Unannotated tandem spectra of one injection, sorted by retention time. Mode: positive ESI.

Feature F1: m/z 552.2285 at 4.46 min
mz,intensity
529.2126,100
413.2392,42
511.2030,36
530.2213,33
493.1989,18
395.2299,18
431.2450,14
531.2210,13
550.3444,11
552.2328,10
414.2347,8
494.1995,8
512.1991,7
432.2503,7
177.1195,6
395.1975,6
79.0236,5
547.2186,5
133.0871,5
199.1379,5
243.1486,5
513.2010,5
211.1424,4
391.1155,4
549.4012,4
161.1404,4
153.1284,4
549.3305,4

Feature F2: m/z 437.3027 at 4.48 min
mz,intensity
437.3027,100
141.0666,18
123.0569,8
379.1720,6
297.1659,4
310.1071,3
236.1642,3
161.1407,3
419.2851,3
108.0911,3
107.0832,3
299.1971,3
403.8010,3
189.1093,2
125.0827,2
114.0897,2
196.0757,2
142.0780,2
250.1718,2
377.2175,2
384.7808,2
188.1215,2
359.2083,2
123.1203,2
209.1413,2
241.2306,2
242.1828,2
187.1063,2

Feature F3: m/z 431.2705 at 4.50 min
mz,intensity
431.2661,100
137.0467,63
144.0463,26
413.3069,13
377.2483,13
130.0645,12
413.2454,10
289.1660,10
429.2541,9
245.0470,9
413.2722,9
138.0495,8
135.1263,8
388.2921,8
161.0960,7
414.2520,7
85.0684,7
175.1110,7
335.2416,7
111.0793,7
199.1400,7
249.2287,6
395.2548,6
120.0473,6
380.6592,6
137.0230,6
318.2660,6
343.1678,6

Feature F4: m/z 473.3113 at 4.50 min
mz,intensity
473.3124,100
471.3151,78
454.2928,46
357.2818,38
471.2633,28
455.2946,25
455.2855,25
358.2799,24
470.3281,23
201.1656,17
311.1946,17
375.2881,15
419.2638,14
161.1320,14
147.1189,13
457.3129,11
453.3364,11
196.1361,10
431.2598,10
161.1024,10
382.2904,10
438.2962,10
208.1324,9
436.2804,9
456.3013,9
426.3095,9
437.2677,9
111.0805,8

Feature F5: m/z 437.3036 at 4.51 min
mz,intensity
437.3036,100
141.0669,12
123.0554,8
310.0995,3
324.2055,3
121.1032,3
225.1286,3
111.0767,2
340.0804,2
383.3025,2
418.2592,2
95.0898,2
360.4403,2
435.2571,2
131.0862,2
191.0255,2
365.0776,2
372.2249,2
317.0823,2
149.0623,2
241.1833,2
423.9871,2
169.1019,2
255.2433,2
263.1650,2
199.0755,2
377.2243,2
435.7069,2

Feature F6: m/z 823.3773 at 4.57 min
mz,intensity
823.3784,100
820.5118,14
305.0510,13
91.0581,13
185.0142,11
821.4711,11
133.0869,10
245.1514,10
309.0491,10
515.2685,10
193.1293,10
695.3193,9
762.4037,9
469.2658,9
629.3026,9
630.2285,9
679.3634,9
723.4429,9
158.1019,8
649.3421,8
811.4034,8
294.1723,8
319.1818,8
325.1961,8
667.9865,8
97.0632,8
273.1457,8
291.0273,8

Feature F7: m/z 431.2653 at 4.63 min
mz,intensity
137.0462,100
431.2675,79
413.2551,62
429.2615,49
136.0650,13
414.2894,7
271.2072,7
277.2150,6
429.7527,5
423.7277,4
159.0126,4
136.9626,4
209.1897,4
395.1031,4
413.1829,4
196.0950,4
109.1044,3
122.1150,3
369.1709,3
413.3139,3
95.0894,3
297.1764,3
354.1885,3
89.0589,3
116.0730,3
257.0963,3
264.1019,3

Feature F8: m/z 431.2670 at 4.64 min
mz,intensity
431.2717,100
137.0463,87
429.2610,38
413.2545,36
414.2578,11
136.0663,10
237.1475,9
177.1305,8
429.2987,7
242.1264,7
95.0871,6
201.1641,6
86.0827,5
193.0994,5
119.0343,5
253.1818,5
269.1382,5
165.0979,5
266.8300,5
202.1398,4
133.0819,4
136.0914,4
141.1157,4
197.1401,4
235.1306,4
395.2729,4
110.0713,4
161.1343,4

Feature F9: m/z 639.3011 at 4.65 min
mz,intensity
639.3021,100
301.1565,61
429.1671,38
431.1837,31
516.2425,23
603.2847,15
517.2386,14
133.0899,13
371.1572,13
637.2865,12
381.2009,11
469.3260,11
209.1330,10
411.1501,10
636.3656,9
303.1311,9
456.2175,9
329.1602,9
401.1770,9
161.1355,9
327.2017,8
413.1676,8
135.1218,8
296.1317,8
328.1446,8
257.1345,8
367.1604,8
221.1295,7

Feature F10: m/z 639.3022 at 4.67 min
mz,intensity
639.2974,100
301.1555,82
429.1631,47
328.1381,26
431.1815,23
517.2312,20
516.2155,19
199.1277,18
288.1490,17
330.1546,17
329.1419,16
637.3077,16
165.0974,15
271.1118,14
300.1497,14
461.2264,14
371.1595,13
274.1815,12
412.7618,12
177.1137,12
432.2285,12
481.2758,12
629.3313,12
340.2260,12
621.2892,12
264.9964,11
294.6776,11
180.7802,11

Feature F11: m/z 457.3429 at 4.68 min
mz,intensity
457.3440,100
455.2271,10
455.1842,2
440.3299,2
423.3175,2
338.2726,1
259.1858,1
209.2045,1
335.2093,1
341.2627,1
455.3469,1
105.0718,1
398.3952,1
388.8419,1
439.3279,1
125.0264,1
211.1744,1
439.2957,1
124.1038,1
174.1097,1
245.9765,1
335.1657,1
351.2700,1
367.3038,1
401.2239,1
454.2841,1
123.0933,1
201.1459,1

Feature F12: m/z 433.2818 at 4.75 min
mz,intensity
137.0475,100
433.2802,90
415.2705,10
138.0495,9
237.1470,8
139.0527,7
279.2323,6
357.1924,5
282.9807,4
431.2686,4
203.1310,4
159.1169,4
343.0302,3
387.2521,3
119.0440,3
161.1274,3
337.1105,3
117.0744,3
121.1046,3

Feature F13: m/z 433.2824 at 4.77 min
mz,intensity
137.0467,100
433.2838,73
138.0490,10
415.2755,7
139.0508,6
95.0832,4
144.0994,3

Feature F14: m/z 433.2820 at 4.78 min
mz,intensity
137.0471,100
433.2838,76
431.2581,6
313.2081,4
415.2802,4
185.0383,3
326.0178,3
177.1285,3
281.0988,3
279.2249,3
357.1878,3

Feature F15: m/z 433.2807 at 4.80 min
mz,intensity
137.0479,100
433.2806,68
136.0636,17
357.1931,15
139.0518,15
415.2643,14
159.1181,12
177.1246,10
413.2574,9
417.2726,8
431.2899,8
175.1478,7
295.2316,7
362.9487,7
93.0667,7
137.0212,7
314.1772,7
343.1364,7
194.1076,7
429.1726,7
353.2308,6
373.6969,6
431.1694,6
230.1971,6
246.9848,6
297.2299,6
372.2592,6
415.7605,6

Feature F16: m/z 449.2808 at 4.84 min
mz,intensity
449.2758,100
153.0414,95
351.2165,21
431.2635,15
311.1826,14
447.2917,13
279.2274,12
154.0442,12
297.2415,11
119.0876,10
199.1321,9
340.1770,9
413.3116,9
241.1793,8
187.0325,8
295.1858,7
343.0655,7
203.1290,7
352.2275,7
135.1188,7
332.2666,7
136.0158,7
209.9174,6
408.2599,6
187.1566,6
193.1184,6
133.0645,6
139.1122,6

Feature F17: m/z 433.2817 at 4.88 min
mz,intensity
431.2622,100
433.2827,82
137.0469,74
415.2726,42
416.2763,11
136.0636,6
138.0484,5

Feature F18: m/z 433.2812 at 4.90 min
mz,intensity
431.2622,100
137.0469,33
433.2790,27
415.2705,15

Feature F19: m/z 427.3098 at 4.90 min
mz,intensity
171.1390,100
409.2794,12
172.1432,10
410.2852,4
427.3079,3

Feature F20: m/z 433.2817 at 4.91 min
mz,intensity
431.2627,100
433.2795,20
137.0477,19
415.2720,9
136.0629,4
355.2645,4
416.2709,3

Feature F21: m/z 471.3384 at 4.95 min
mz,intensity
171.1397,100
453.3068,16
172.1426,12
454.3100,6
471.3320,5

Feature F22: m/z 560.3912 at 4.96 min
mz,intensity
171.1393,100
558.3845,37
541.3582,21
172.1424,13
89.0599,6
133.0869,5
542.3646,3

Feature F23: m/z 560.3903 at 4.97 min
mz,intensity
171.1395,100
558.3853,53
541.3588,25
172.1423,9
542.3639,6
133.0867,6
89.0614,5
560.3911,4
177.1135,3

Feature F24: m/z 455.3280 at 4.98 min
mz,intensity
455.3279,100
171.1391,22
176.1350,3
172.1412,2
437.3125,2
339.2458,2
453.2043,2
177.1185,1
432.1744,1
417.3779,1
438.3183,1
453.2902,1
282.2263,1
233.1275,1
176.1145,1
123.0932,1
434.6753,1
196.0707,1
410.1696,1
107.0891,1
381.3143,1
423.9188,1
227.0575,1
427.3289,1
436.3546,1
437.1263,1
451.1457,1
121.0979,1

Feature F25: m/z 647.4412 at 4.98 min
mz,intensity
171.1396,100
647.4453,18
629.4084,12
172.1430,9
133.0870,8
89.0606,7
630.4223,4
177.1104,4

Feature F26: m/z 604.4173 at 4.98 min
mz,intensity
171.1395,100
602.4116,46
585.3844,14
172.1427,9
133.0866,6
586.3876,5
89.0604,5
177.1135,4

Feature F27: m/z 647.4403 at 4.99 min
mz,intensity
171.1395,100
647.4390,29
629.4123,18
172.1435,11
89.0613,6
133.0870,6
630.4172,5
177.1133,3

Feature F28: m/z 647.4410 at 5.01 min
mz,intensity
171.1393,100
647.4408,27
629.4138,18
172.1436,12
133.0871,8
89.0605,7
630.4155,5
177.1135,3

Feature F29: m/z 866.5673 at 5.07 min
mz,intensity
171.1394,100
866.5593,81
172.1460,15
850.5483,13
206.0877,12
352.7248,10
657.3606,10
572.2994,10
149.1000,9
303.2143,9
493.3246,9
133.0876,9
413.8879,9
484.2908,9
219.1125,8
543.3121,8
89.0611,8
173.1322,7
348.1360,7
402.9179,7
437.2485,7
524.3297,7
599.3812,7
864.5854,7
257.1006,7
362.3152,7
422.2351,7
481.2111,7

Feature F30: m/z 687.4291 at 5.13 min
mz,intensity
389.2682,100
353.2489,32
390.2740,30
335.2386,18
371.2591,17
171.1203,7
354.2508,5
684.5211,5
227.1429,5
317.2330,5
411.2525,5
229.1601,5
336.2418,5
176.1154,5
372.2562,4
157.1012,4
171.1369,4
275.1808,4
225.1687,4
241.1572,4
133.1035,4
197.1340,4
181.1251,4
313.2176,3
93.0707,3
125.0966,3
203.1458,3
247.1695,3

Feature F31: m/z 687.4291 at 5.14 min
mz,intensity
389.2696,100
353.2462,42
371.2570,29
390.2717,28
335.2389,14
354.2502,12
372.2615,7
407.2751,6
173.1334,5
283.2072,5
684.5156,4
243.1743,4
317.2322,4
159.1151,4
277.1827,4
301.2184,4
177.1304,4
185.1349,4
197.1391,4
187.1499,3
157.1019,3
259.1700,3
687.4302,3
200.1538,3
211.1509,3
313.2141,3
239.1472,3

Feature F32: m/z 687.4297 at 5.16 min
mz,intensity
389.2710,100
390.2753,39
353.2484,36
371.2616,24
335.2382,19
354.2533,12
407.2784,10
336.2434,10
243.1761,7
372.2629,6
229.1618,6
207.1413,5
159.1161,5
196.1281,4
227.1518,4
233.1574,4
149.1003,4
263.2105,4
89.0619,4
183.1156,4
277.1955,4
193.1236,4
133.0881,3
181.1152,3
278.2039,3
145.1071,3
267.1734,3
187.1102,3

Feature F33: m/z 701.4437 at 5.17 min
mz,intensity
389.2696,100
353.2502,55
390.2713,32
371.2592,29
406.2939,18
335.2396,16
354.2471,14
391.2767,8
407.2919,7
372.2590,7
225.1632,6
283.2094,5
89.0615,5
698.5018,5
177.1227,5
317.2252,5
325.2542,5
114.1313,4
169.0994,4
195.1396,4
295.2071,4
229.1644,4
699.4923,4
411.2437,4
313.2325,4
263.1988,4
336.2406,4
449.1451,4

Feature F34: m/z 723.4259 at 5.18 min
mz,intensity
411.2512,100
412.2535,25
335.2193,22
445.2292,17
427.2214,6
389.2707,5
371.2590,4
423.1750,4

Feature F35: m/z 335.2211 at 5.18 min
mz,intensity
335.2195,100
135.1211,4
227.1964,3
197.1892,3
195.1000,3
105.0432,3
297.0935,3
308.1800,2
266.1145,2
277.1291,2
156.1017,2
277.0038,2
242.2477,2
257.2232,2
97.0963,2
137.1329,2
142.1286,2
192.0995,2
180.1663,2
259.1496,2
179.1822,2
143.9721,2
195.0201,2
233.8924,2
301.7083,2
333.0109,2
111.1192,1
333.2901,1

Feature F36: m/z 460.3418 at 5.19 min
mz,intensity
460.3447,100
391.1501,12
373.1354,7
442.3249,7
414.1619,6
443.3347,4
325.2021,4
265.1830,4
201.1622,4
409.1454,3
458.3269,3
117.0671,3
385.2195,3
161.1332,3
113.0647,3
392.1447,3
258.9735,3
174.1044,3
215.1484,3
418.1646,3
262.0064,2
411.2319,2
437.1278,2
190.8737,2
337.1158,2
445.2277,2
282.2426,2
222.0129,2

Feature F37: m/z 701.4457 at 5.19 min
mz,intensity
389.2707,100
353.2478,57
390.2732,32
371.2555,32
335.2362,17
698.5081,14
159.1169,11
229.1627,10
406.2944,9
195.1392,9
133.0893,9
372.2649,8
405.1541,7
227.1455,7
391.2778,7
283.2078,7
114.1295,6
407.2839,6
423.1748,6
639.4141,6
184.1106,6
259.1728,5
289.1602,5
354.2507,5
699.3685,5
213.1635,5
299.2002,5
699.3069,5

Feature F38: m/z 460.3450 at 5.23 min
mz,intensity
460.3421,100
391.1466,13
414.1681,8
443.3174,8
389.1909,4
137.0977,4
427.2723,4
197.1330,4
191.1810,3
457.3611,3
265.1841,3
203.1791,3
409.1599,3
393.1529,3
437.2151,3
419.1562,3
457.1489,3
253.1958,3
355.1239,3
376.1732,3
456.1389,3
132.0803,3
150.1377,3
425.3140,3
199.1360,3
143.0889,2
425.2738,2
347.2498,2

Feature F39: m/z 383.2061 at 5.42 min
mz,intensity
383.2055,100
283.2450,14
323.1877,12
232.0967,12
351.0236,11
184.2110,9
255.0050,9
79.0565,8
119.0882,8
202.0610,8
163.1449,8
143.0899,7
296.2710,7
135.1144,7
205.1581,7
213.1081,7
263.1595,7
321.2532,7
370.1906,7
133.1003,7
157.1102,7
160.1153,7
179.1812,7
194.0618,7
161.1327,6
287.2325,6
203.0965,6
366.2666,6

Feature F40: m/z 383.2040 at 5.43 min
mz,intensity
383.2015,100
85.0655,15
167.0181,13
123.0878,12
177.1689,11
83.0497,11
173.1393,10
323.1845,10
205.1987,9
241.0508,9
255.1230,9
109.1034,9
227.2059,9
210.1095,8
295.0107,8
381.3139,8
199.1467,8
201.1204,8
347.2702,8
359.2464,8
175.1357,8
323.2188,8
185.1144,7
203.1242,7
237.0837,7
324.1085,7
107.0850,6
365.3145,6

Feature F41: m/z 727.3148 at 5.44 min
mz,intensity
727.3138,100
725.3378,55
667.3024,40
413.2688,39
427.2148,21
668.2928,21
415.2479,19
285.1875,16
225.1649,14
371.2140,14
187.1477,14
343.2249,14
133.0858,13
665.2932,13
131.0876,13
607.2795,12
177.1127,12
605.2885,12
329.3979,11
485.2517,11
102.0742,11
687.3013,11
297.8080,11
92.0698,10
171.1103,10
128.0590,9
150.1357,9
114.0633,9

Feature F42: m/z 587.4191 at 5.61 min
mz,intensity
199.1706,100
569.3896,21
587.4193,18
200.1742,13
570.3918,6
133.0868,5
89.0610,4

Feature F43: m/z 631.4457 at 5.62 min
mz,intensity
199.1707,100
631.4446,19
613.4171,13
200.1744,11
133.0865,5
89.0600,4
614.4210,4

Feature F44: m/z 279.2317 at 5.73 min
mz,intensity
279.2299,100
81.0703,17
95.0864,17
123.1161,17
237.1847,16
137.1375,16
109.0946,12
165.1641,12
201.1669,10
151.1522,9
159.1215,8
135.1163,7
128.0616,7
174.1388,7
107.0849,7
191.0785,7
246.9857,7
175.1502,6
125.1353,6
176.0626,6
165.0717,6
218.1124,5
209.1506,5

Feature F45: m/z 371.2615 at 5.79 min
mz,intensity
371.2560,100
353.2475,17
235.1683,16
147.0838,11
236.1747,9
163.1121,9
217.1618,9
175.1112,8
197.1252,8
218.1642,8
325.2620,7
81.0711,7
335.2453,7
212.1600,7
157.1057,6
94.0806,6
135.1159,6
267.1993,6
164.1270,6
273.1938,6
145.1079,6
199.1051,6
239.1861,5
189.1334,5
251.1493,5
309.2020,5
331.1129,5
85.0284,5

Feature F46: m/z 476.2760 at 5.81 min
mz,intensity
476.2723,100
433.2352,63
434.2375,24
109.1055,19
474.3505,17
159.1196,14
279.2423,13
473.3476,11
314.9828,11
473.3050,10
143.0859,10
449.2086,10
280.1970,9
107.0884,9
181.1296,9
212.9863,9
188.1037,9
457.3323,9
93.0669,8
380.7415,8
79.0539,8
255.0038,8
353.2667,8
399.2849,8
415.1805,8
297.2167,8
355.2247,8
415.1597,8

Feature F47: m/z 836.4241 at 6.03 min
mz,intensity
836.4246,100
759.3790,96
339.2361,73
279.2147,72
223.1503,44
760.3876,41
399.2502,40
721.3353,38
187.1478,27
157.1042,27
459.2758,26
147.1178,25
224.1543,25
519.3017,24
781.3626,24
197.1349,23
133.0851,23
171.1148,21
340.2408,20
737.4973,20
834.0091,20
400.2687,19
637.3574,19
173.1363,18
834.5318,18
195.1187,17
209.1316,16
398.2895,15

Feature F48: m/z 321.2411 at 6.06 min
mz,intensity
321.2408,100
171.1376,14
235.9709,13
305.2716,11
93.0760,10
111.1160,8
217.1590,7
305.9068,7
319.2102,7
268.8890,6
297.1184,6
207.9158,5
159.1098,5
147.1228,5
213.1682,5
151.0932,4
216.0543,4
263.2344,4

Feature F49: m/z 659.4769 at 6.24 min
mz,intensity
227.2023,100
228.2060,15
659.4772,15
133.0872,8
641.4490,8
89.0609,7
177.1141,4
642.4485,3

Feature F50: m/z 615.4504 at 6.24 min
mz,intensity
227.2024,100
228.2054,14
597.4227,11
615.4516,11
89.0610,6
133.0870,6
598.4268,4
177.1147,3

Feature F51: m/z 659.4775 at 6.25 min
mz,intensity
227.2020,100
659.4768,23
641.4466,13
228.2058,13
133.0871,7
89.0608,6
642.4504,5
177.1138,4

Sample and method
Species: Homo sapiens
Mass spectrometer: maXis
Study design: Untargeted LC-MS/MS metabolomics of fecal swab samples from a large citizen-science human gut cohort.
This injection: extract: 90% ethanol, resuspended in 50% methanol; material: feces
Project: AmericanGut3K dataset
MassIVE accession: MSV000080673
